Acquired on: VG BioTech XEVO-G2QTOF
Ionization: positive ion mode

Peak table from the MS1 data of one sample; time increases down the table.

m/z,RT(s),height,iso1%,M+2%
116.070,102,4.6e2,-,-
147.045,102,3.8e2,-,-
303.951,102,9.8e2,25,-
437.967,102,3.4e2,-,-
213.965,102,3.3e2,-,-
227.969,102,4.0e2,-,-
147.044,103,3.9e2,-,-
196.055,103,5.9e2,-,-
361.961,103,7.4e2,-,-
285.944,103,5.5e2,-,-
157.014,104,8.9e2,-,-
393.982,104,9.7e2,-,-
111.008,104,9.0e2,-,-
361.958,104,8.6e2,40,-
116.071,104,3.4e2,-,-
205.948,104,5.2e2,-,-
271.959,105,3.9e2,-,-
361.955,105,7.1e2,-,-
147.044,105,4.2e2,-,-
215.016,105,3.4e2,-,-
213.963,105,3.9e2,-,-
358.098,106,5.8e2,-,-
361.960,106,9.1e2,-,-
141.959,106,3.7e2,-,-
213.960,106,3.7e2,-,-
271.966,106,3.3e2,-,-
233.947,106,5.0e2,-,-
361.954,106,7.2e2,-,-
271.961,107,5.2e2,-,-
158.962,107,3.5e2,-,-
146.068,107,3.3e2,-,-
84.045,107,3.9e2,-,-
117.015,107,6.0e2,-,-
196.065,107,3.8e2,-,-
205.952,107,6.0e2,-,-
147.042,107,4.2e2,-,-
183.085,108,4.3e2,-,-
123.042,108,3.5e2,-,-
256.961,108,4.9e2,-,-
116.071,108,3.4e2,-,-
256.964,108,4.8e2,-,-
183.084,108,4.3e2,-,-
117.018,109,9.3e2,-,-
113.964,109,4.0e2,-,-
361.962,109,4.8e2,-,-
205.951,109,6.2e2,-,-
233.947,110,6.0e2,-,-
141.959,110,4.7e2,-,-
256.961,110,3.6e2,-,-
228.968,110,9.6e2,-,-
111.006,110,3.9e2,-,-
256.964,110,4.4e2,-,-
396.060,111,4.4e2,-,-
396.056,112,5.7e2,-,-
438.059,112,4.0e2,-,-
123.052,112,3.8e2,-,-
87.027,112,6.6e2,-,-
131.053,112,4.7e2,-,-
130.032,112,9.1e2,-,-
129.060,112,6.8e2,-,-
229.156,112,5.6e2,20,-
491.981,112,4.1e2,-,-
325.078,112,7.3e2,-,-
98.060,112,4.4e2,-,-
139.002,112,3.7e2,-,-
539.172,112,5.4e2,-,-
795.138,112,6.4e2,-,-
129.038,113,4.6e2,-,-
619.135,113,9.7e2,-,-
539.181,113,4.3e2,-,-
619.122,113,8.7e2,-,-
491.986,113,4.4e2,-,-
539.165,113,3.3e2,-,-
491.972,113,3.5e2,-,-
124.040,113,6.4e2,-,-
158.965,113,4.3e2,-,-
211.063,114,4.5e2,-,-
229.153,114,4.1e2,-,-
286.097,114,4.8e2,-,-
116.071,114,3.4e2,-,-
152.072,114,3.8e2,-,-
124.039,114,3.4e2,-,-
124.043,114,4.2e2,-,-
166.073,114,5.8e2,-,-
380.045,115,4.6e2,-,-
127.040,115,4.3e2,-,-
145.050,115,5.5e2,-,-
230.986,115,3.5e2,-,-
450.199,115,8.1e2,-,-
381.049,115,7.8e2,-,-
210.064,115,6.5e2,-,-
138.093,115,5.8e2,-,-
355.075,115,5.8e2,20,-
424.064,115,3.4e2,-,-
322.035,115,5.8e2,-,-
85.029,115,4.5e2,-,-
470.111,116,8.8e2,-,-
163.059,116,3.5e2,-,-
291.103,116,3.4e2,-,-
269.101,116,5.5e2,-,-
334.004,116,5.0e2,-,-
97.029,116,3.6e2,-,-
122.069,116,3.5e2,-,-
101.024,116,8.9e2,-,-
166.074,116,4.0e2,-,-
380.040,116,7.6e2,-,-
613.150,116,3.7e2,-,-
138.091,116,6.5e2,-,-
355.080,116,3.4e2,-,-
164.074,116,3.3e2,-,-
289.971,116,3.6e2,-,-
308.092,117,3.6e2,-,-
241.154,117,6.2e2,-,-
229.157,117,4.0e2,-,-
138.095,117,3.9e2,-,-
307.090,117,5.0e2,-,-
308.096,117,3.9e2,-,-
128.069,118,4.1e2,-,-
133.035,118,3.4e2,-,-
128.953,118,3.4e2,-,-
87.100,118,3.5e2,-,-
286.095,119,5.2e2,-,-
128.071,119,4.4e2,-,-
130.967,119,4.3e2,-,-
128.950,119,3.3e2,-,-
152.057,120,9.3e2,-,-
241.157,120,5.9e2,-,-
130.051,120,3.9e2,-,-
186.957,120,3.9e2,-,-
160.081,120,4.0e2,-,-
136.059,120,3.8e2,-,-
182.985,120,3.3e2,-,-
211.062,121,3.5e2,-,-
137.064,121,5.7e2,-,-
160.079,121,5.4e2,-,-
286.092,121,3.6e2,-,-
583.174,121,6.5e2,-,-
215.140,122,4.7e2,-,-
196.062,123,3.3e2,-,-
241.150,123,3.7e2,-,-
169.978,124,3.8e2,-,-
140.033,124,3.6e2,-,-
141.961,124,4.1e2,-,-
195.069,125,6.3e2,14,-
241.157,125,3.5e2,-,-
186.957,125,6.4e2,-,-
229.156,125,5.6e2,-,-
130.048,125,3.9e2,-,-
181.091,125,3.6e2,-,-
149.064,125,4.6e2,-,-
153.042,127,6.9e2,-,-
254.163,127,9.6e2,-,-
468.158,127,3.9e2,-,-
128.951,127,5.1e2,-,-
141.958,127,4.0e2,-,-
178.050,127,3.3e2,-,-
182.985,128,4.3e2,-,-
203.082,128,5.4e2,-,-
169.977,128,3.6e2,-,-
120.081,128,4.3e2,-,-
308.114,129,5.1e2,-,-
146.045,129,4.5e2,-,-
229.107,129,3.7e2,-,-
127.039,129,4.8e2,-,-
128.953,130,4.6e2,-,-
186.959,130,4.3e2,-,-
318.044,130,3.7e2,-,-
233.983,130,5.7e2,15,-
286.138,130,4.0e2,-,-
127.039,130,4.7e2,-,-
145.050,130,7.1e2,-,-
286.092,131,3.7e2,-,-
182.986,132,4.3e2,-,-
144.065,132,3.5e2,-,-
182.982,132,3.7e2,-,-
286.142,133,8.6e2,-,-
186.956,133,6.8e2,-,-
141.959,133,3.8e2,-,-
286.133,134,6.2e2,-,-
169.977,134,3.7e2,-,-
227.074,134,9.1e2,-,-
191.035,134,7.7e2,-,-
130.967,134,4.6e2,-,-
139.038,134,3.4e2,-,-
286.139,134,8.5e2,-,-
208.063,135,4.8e2,-,-
129.019,135,3.4e2,-,-
267.129,135,3.5e2,-,-
192.066,135,7.0e2,20,-
154.989,135,3.3e2,-,-
250.090,135,3.3e2,-,-
250.094,135,8.2e2,-,-
279.094,135,3.7e2,-,-
181.069,135,5.3e2,-,-
163.038,135,4.6e2,11,-
169.979,135,4.0e2,-,-
210.051,136,5.1e2,-,-
119.052,136,6.6e2,-,-
146.065,136,6.4e2,-,-
186.960,136,4.2e2,-,-
130.051,136,3.8e2,-,-
163.041,136,3.4e2,-,-
174.968,136,3.4e2,-,-
321.095,136,9.6e2,-,-
145.050,136,4.2e2,-,-
146.063,137,8.5e2,-,-
169.977,137,4.6e2,-,-
125.024,138,4.9e2,-,-
130.967,138,5.3e2,-,-
247.126,138,7.4e2,-,-
407.153,138,5.0e2,-,-
154.990,138,4.2e2,-,-
141.959,138,4.1e2,-,-
182.984,138,3.4e2,-,-
321.099,139,3.9e2,-,-
407.157,139,8.3e2,-,-
182.987,139,5.2e2,-,-
138.055,139,4.5e2,-,-
130.050,139,5.2e2,-,-
267.130,139,3.6e2,-,-
186.956,140,7.9e2,-,-
306.045,140,3.3e2,-,-
204.081,140,6.6e2,-,-
128.951,140,4.9e2,-,-
407.149,140,4.2e2,-,-
204.085,140,8.1e2,-,-
190.126,140,9.6e2,-,-
182.985,140,4.3e2,-,-
454.170,142,8.1e2,-,-
240.048,142,7.0e2,-,-
132.053,142,4.9e2,-,-
284.115,143,4.1e2,-,-
190.087,143,7.7e2,-,-
107.049,143,5.8e2,-,-
178.051,143,4.5e2,-,-
182.987,143,3.5e2,-,-
132.051,143,4.0e2,-,-
302.125,144,8.0e2,-,-
130.967,145,4.9e2,-,-
242.055,145,4.2e2,-,-
158.082,145,8.7e2,-,-
385.105,145,3.9e2,29,-
221.093,145,3.8e2,-,-
182.990,145,5.0e2,-,-
146.063,146,3.4e2,-,-
385.118,146,6.9e2,-,-
196.062,146,7.2e2,-,-
223.054,146,5.0e2,-,-
182.984,146,4.0e2,-,-
169.050,147,5.8e2,-,-
182.986,147,5.2e2,-,-
223.058,147,5.6e2,-,-
227.102,147,3.5e2,-,-
154.992,148,3.6e2,-,-
195.124,148,3.5e2,-,-
384.110,148,5.9e2,-,-
333.059,148,3.9e2,-,-
162.058,148,3.4e2,-,-
127.039,148,8.7e2,-,-
109.029,148,4.7e2,-,-
252.071,148,3.8e2,-,-
223.054,148,4.6e2,-,-
231.051,149,8.2e2,-,-
225.075,149,4.9e2,-,-
252.080,149,3.5e2,-,-
146.082,149,3.6e2,-,-
384.124,149,4.1e2,-,-
221.094,149,4.0e2,-,-
158.078,149,3.7e2,-,-
392.106,149,4.8e2,-,-
182.983,150,3.8e2,-,-
392.099,150,3.8e2,-,-
169.980,150,4.0e2,-,-
202.109,150,8.0e2,-,-
141.961,150,4.1e2,-,-
184.096,151,3.8e2,-,-
240.050,151,3.7e2,-,-
154.991,151,3.6e2,-,-
169.978,152,5.0e2,-,-
206.045,152,9.6e2,15,-
147.047,152,3.4e2,-,-
220.115,153,4.4e2,-,-
175.113,153,3.3e2,-,-
128.144,153,9.2e2,-,-
194.137,153,4.2e2,-,-
193.146,153,8.5e2,-,-
128.951,154,4.9e2,-,-
112.076,154,5.4e2,-,-
169.978,154,4.9e2,-,-
229.155,155,7.1e2,19,-
355.111,155,6.6e2,-,-
170.082,155,7.7e2,-,-
125.024,155,4.4e2,-,-
229.156,155,4.8e2,-,-
182.989,155,3.9e2,-,-
112.075,155,3.3e2,-,-
186.957,156,8.9e2,-,-
170.084,156,3.6e2,-,-
130.969,156,4.0e2,-,-
144.049,157,6.0e2,13,-
243.135,158,3.3e2,-,-
188.111,158,5.8e2,-,-
400.146,159,4.3e2,-,-
123.045,159,3.4e2,-,-
155.070,159,5.2e2,-,-
182.988,159,3.9e2,-,-
169.980,159,4.2e2,-,-
141.054,159,3.5e2,-,-
319.138,160,4.0e2,-,-
186.954,160,5.8e2,-,-
342.211,160,4.7e2,-,-
155.072,160,3.9e2,-,-
342.216,160,5.6e2,-,-
130.969,161,6.0e2,-,-
182.984,161,4.2e2,-,-
186.956,161,6.7e2,-,-
135.102,161,8.4e2,11,-
319.134,161,5.3e2,-,-
319.139,161,5.0e2,-,-
130.966,161,5.9e2,-,-
169.979,161,4.2e2,-,-
208.140,161,4.0e2,-,-
261.061,161,3.7e2,-,-
342.212,162,3.8e2,-,-
485.121,162,8.2e2,-,-
335.103,162,3.8e2,-,-
186.959,162,7.2e2,-,-
161.062,162,3.5e2,-,-
485.132,162,5.1e2,-,-
284.994,163,3.5e2,-,-
154.990,163,3.6e2,-,-
186.954,163,5.2e2,-,-
299.105,163,4.1e2,-,-
486.115,163,5.2e2,-,-
487.118,163,3.8e2,-,-
161.065,164,4.0e2,-,-
130.967,164,5.3e2,-,-
182.983,164,3.9e2,-,-
229.156,164,8.6e2,-,-
133.068,165,3.4e2,-,-
182.985,165,4.2e2,-,-
130.970,166,4.2e2,-,-
111.020,166,3.4e2,-,-
207.066,166,3.4e2,13,-
133.067,166,3.8e2,-,-
263.105,167,3.4e2,-,-
204.142,167,6.1e2,21,-
182.988,167,5.0e2,-,-
250.148,168,8.3e2,-,-
141.959,168,3.4e2,-,-
130.968,168,4.8e2,-,-
245.097,168,8.9e2,16,-
393.153,168,5.0e2,-,-
130.965,168,4.7e2,-,-
154.990,168,3.7e2,-,-
128.954,169,5.9e2,-,-
394.173,169,3.3e2,-,-
186.957,170,8.5e2,-,-
169.973,170,3.6e2,-,-
607.178,170,4.5e2,-,-
392.144,170,3.3e2,-,-
147.068,170,3.7e2,-,-
147.064,171,8.6e2,-,-
132.081,171,7.5e2,-,-
170.060,171,6.0e2,18,-
307.177,171,5.1e2,-,-
192.064,171,5.0e2,-,-
281.104,171,4.9e2,-,-
207.061,171,4.0e2,-,-
154.995,171,3.3e2,-,-
334.037,171,5.3e2,-,-
307.165,171,6.4e2,-,-
342.109,172,3.4e2,-,-
281.099,172,5.0e2,-,-
307.169,172,5.0e2,-,-
206.099,173,6.8e2,-,-
154.991,173,3.3e2,-,-
114.037,173,3.3e2,-,-
395.015,173,4.4e2,-,-
162.041,173,9.5e2,-,-
324.097,173,4.8e2,-,-
177.054,174,6.5e2,-,-
127.039,174,5.5e2,-,-
342.105,174,8.0e2,-,-
155.034,174,5.1e2,-,-
137.023,174,4.4e2,-,-
127.040,174,3.8e2,-,-
172.078,175,3.9e2,-,-
162.037,175,3.8e2,-,-
381.101,175,6.0e2,-,-
325.143,175,5.0e2,-,-
379.046,176,7.7e2,-,-
164.078,176,3.9e2,-,-
365.120,176,4.7e2,-,-
103.054,176,8.8e2,-,-
381.093,176,6.1e2,28,-
182.983,176,3.3e2,-,-
180.076,176,3.8e2,-,-
205.095,176,3.7e2,-,-
396.042,177,4.3e2,-,-
